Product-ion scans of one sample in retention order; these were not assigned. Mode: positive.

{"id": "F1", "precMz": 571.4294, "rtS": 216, "msms": [[571.429,999],[563.420,73],[562.918,265],[554.404,21],[436.776,33],[413.266,42],[341.341,26],[309.188,16],[265.157,14],[221.137,25],[177.111,48],[133.085,82],[89.060,42],[59.063,17]]}

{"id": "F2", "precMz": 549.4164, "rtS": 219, "msms": [[549.412,999],[541.409,87],[540.902,303],[489.250,129],[415.261,23],[414.767,41],[406.248,35],[385.368,29],[341.337,23],[317.100,25],[221.138,25],[177.110,57],[133.084,83],[89.060,56]]}

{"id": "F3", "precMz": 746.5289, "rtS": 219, "msms": [[746.527,999],[728.522,299],[686.414,13],[655.388,23],[525.262,12],[184.072,155]]}

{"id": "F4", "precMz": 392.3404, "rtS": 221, "msms": [[392.339,49],[280.163,75],[279.158,44],[168.036,69],[167.033,124],[150.026,507],[149.023,999]]}

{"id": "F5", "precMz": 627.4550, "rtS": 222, "msms": [[627.456,999],[610.479,28],[592.431,28],[592.404,35],[567.369,27],[567.289,27],[532.514,27],[478.328,44],[439.392,42],[427.751,30],[413.262,123],[301.156,42],[237.119,87],[59.062,104]]}

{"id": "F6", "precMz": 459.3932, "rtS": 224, "msms": [[459.394,999],[442.371,29],[410.328,22],[401.339,49],[399.328,22],[398.317,33],[301.151,28],[301.137,135],[88.114,35],[69.047,73],[59.062,485]]}

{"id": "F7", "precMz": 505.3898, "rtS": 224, "msms": [[505.390,999],[503.320,26],[497.383,127],[496.874,319],[488.350,26],[432.372,37],[370.746,40],[362.217,63],[353.206,33],[333.790,32],[177.113,44],[155.103,31],[133.084,98],[89.061,51]]}

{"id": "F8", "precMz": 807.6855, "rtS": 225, "msms": [[807.685,999],[789.529,17],[407.349,396]]}

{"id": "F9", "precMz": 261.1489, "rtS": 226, "msms": [[201.065,75],[201.058,112],[201.022,168],[187.109,72],[160.028,66],[159.034,312],[158.991,116],[141.003,187],[140.002,218],[133.077,121],[99.981,398],[98.974,999]]}

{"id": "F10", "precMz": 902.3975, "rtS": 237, "msms": [[902.392,128],[887.763,151],[887.311,184],[886.366,311],[885.365,999],[807.319,129],[767.287,156],[689.241,68],[649.210,59]]}

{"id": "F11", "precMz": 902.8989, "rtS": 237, "msms": [[887.370,145],[886.369,999],[885.366,658],[808.324,83],[807.321,53],[768.292,98],[767.289,75]]}

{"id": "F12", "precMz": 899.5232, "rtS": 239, "msms": [[899.523,190],[892.422,58],[892.391,128],[892.343,64],[891.433,58],[891.377,999],[890.384,87],[890.347,47],[889.411,47],[885.377,58],[885.346,64],[882.492,58],[881.544,104],[814.565,45]]}

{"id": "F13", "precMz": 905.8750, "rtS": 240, "msms": [[905.873,227],[889.383,999],[888.377,687],[887.379,268],[886.373,454],[885.370,261],[810.336,42],[770.302,59],[769.292,41]]}

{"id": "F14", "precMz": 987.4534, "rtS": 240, "msms": [[886.373,999],[885.367,137],[808.322,43],[768.296,50],[102.128,65]]}

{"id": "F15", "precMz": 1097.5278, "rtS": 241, "msms": [[902.391,205],[886.368,279],[885.368,999],[767.291,40]]}

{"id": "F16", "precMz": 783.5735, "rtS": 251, "msms": [[783.567,879],[765.529,98],[642.518,48],[413.267,452],[393.298,999]]}

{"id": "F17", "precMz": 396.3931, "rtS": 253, "msms": [[396.394,871],[379.361,130],[379.321,52],[378.375,50],[361.344,42],[355.224,56],[295.199,86],[59.063,999]]}

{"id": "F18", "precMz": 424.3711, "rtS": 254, "msms": [[424.368,999],[407.372,62],[407.338,427],[407.300,205],[406.385,82],[379.302,178],[365.307,78],[364.151,78],[239.148,516],[210.147,74],[195.123,64],[173.089,94],[149.021,87],[71.088,66]]}

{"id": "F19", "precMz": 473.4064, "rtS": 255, "msms": [[473.407,354],[414.263,129],[413.266,999],[390.238,44],[301.142,94],[59.061,102]]}

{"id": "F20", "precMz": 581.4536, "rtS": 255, "msms": [[581.447,999],[564.368,51],[563.403,20],[549.462,20],[549.419,15],[546.505,15],[546.396,17],[540.399,20],[415.884,17],[303.146,151],[302.143,172],[301.138,161],[191.159,21],[59.065,66]]}

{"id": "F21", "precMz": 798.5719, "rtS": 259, "msms": [[780.551,540],[739.492,81],[657.506,78],[639.506,57],[615.490,112],[407.244,52],[391.282,999],[279.159,63],[261.148,41],[184.072,238],[167.031,54],[149.023,166]]}

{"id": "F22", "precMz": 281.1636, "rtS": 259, "msms": [[281.164,255],[207.092,185],[206.091,85],[205.086,41],[151.028,999],[150.026,865],[149.023,591],[123.034,46],[122.031,46]]}

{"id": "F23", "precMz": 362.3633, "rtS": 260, "msms": [[345.337,999],[345.295,72],[345.262,175],[327.324,115],[327.267,77],[327.248,183],[309.244,122],[302.140,104],[295.228,121],[277.213,200],[260.948,68],[199.136,80],[93.056,109],[57.036,104]]}

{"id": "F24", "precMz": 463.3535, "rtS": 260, "msms": [[463.359,999],[445.377,10],[445.352,25],[342.023,19],[301.144,24],[278.136,16],[278.116,31],[165.014,12],[88.112,42],[59.064,229]]}

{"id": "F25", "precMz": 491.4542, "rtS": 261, "msms": [[491.455,999],[474.311,104],[474.279,11],[435.258,39],[418.370,166],[418.245,36],[362.186,59],[352.320,24],[306.111,9],[250.071,18],[123.118,24],[101.109,101],[100.115,12],[59.064,19]]}

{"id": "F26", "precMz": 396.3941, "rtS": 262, "msms": [[396.396,999],[379.352,70],[379.325,64],[379.303,47],[368.358,138],[361.347,57],[354.306,175],[351.346,107],[326.304,76],[310.310,63],[295.191,144],[119.088,46],[118.125,68],[59.063,785]]}

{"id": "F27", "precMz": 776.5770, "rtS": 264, "msms": [[776.579,999],[758.563,175],[635.532,7],[617.508,25],[184.073,150]]}

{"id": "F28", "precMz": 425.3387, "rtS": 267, "msms": [[425.341,999],[408.344,12],[408.334,16],[407.396,12],[407.256,27],[393.343,28],[366.153,13],[363.298,9],[338.212,25],[259.001,13],[239.146,23],[102.132,14],[88.114,200],[59.063,14]]}

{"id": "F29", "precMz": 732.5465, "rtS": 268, "msms": [[732.537,999],[714.551,32],[714.514,118],[674.466,11],[672.450,34],[613.389,11],[591.493,60],[591.469,14],[573.482,110],[547.351,17],[505.476,26],[483.362,13],[395.340,10],[184.072,95]]}

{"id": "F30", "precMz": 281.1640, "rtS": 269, "msms": [[281.165,237],[207.090,160],[206.087,74],[205.086,45],[151.028,999],[150.026,764],[149.023,595]]}

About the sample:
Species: Mus musculus
Method: QTOF positive mode
Material: macrophages
Treatment: BSA (control)
Genotype: wild type
Study: Metabolomics Workbench ST000684 - GNPS - Effect of fatty acids on macrophage (wild type versus knockout) lipid levels
Tags: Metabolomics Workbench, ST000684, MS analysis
